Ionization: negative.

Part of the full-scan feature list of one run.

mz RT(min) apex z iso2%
801.999 1.73 5.3e1 - -
388.021 1.74 2.9e3 - -
389.043 1.74 7.8e2 - -
390.040 1.74 6.4e2 - -
391.049 1.74 9.4e1 - -
815.043 1.75 1.3e2 1 32
330.122 1.84 8.8e1 - -
402.060 1.84 4.8e1 - -
427.146 1.89 1.0e2 - -
665.064 1.89 8.6e1 1 -
611.147 1.89 1.0e3 1 15
664.064 1.89 9.5e1 - -
180.068 1.89 8.7e1 - -
649.103 1.89 7.7e1 - -
513.150 1.91 2.2e2 - -
404.075 1.92 1.4e2 - -
451.066 1.93 9.7e1 - -
137.010 1.93 4.8e1 - -
515.170 1.96 1.2e2 - -
178.052 1.96 4.7e1 - -
515.163 1.97 1.2e2 1 -
645.193 1.97 7.8e1 - -
763.230 1.97 6.4e1 - -
450.053 2.00 1.9e3 - -
451.064 2.00 3.8e2 - -
452.059 2.01 3.5e2 1 -
386.061 2.01 6.7e1 - -
647.209 2.02 8.9e1 - -
685.190 2.05 8.3e1 - -
402.056 2.12 3.6e2 1 12
340.132 2.19 9.9e1 - -
303.076 2.22 7.9e1 - -
769.064 2.26 3.5e2 - -
799.013 2.26 2.9e2 - -
784.052 2.26 1.3e2 - -
768.084 2.26 8.7e1 - -
771.060 2.26 8.1e1 - -
1171.068 2.27 6.2e2 - -
195.035 2.27 1.5e2 - -
1142.116 2.27 1.5e2 1 -
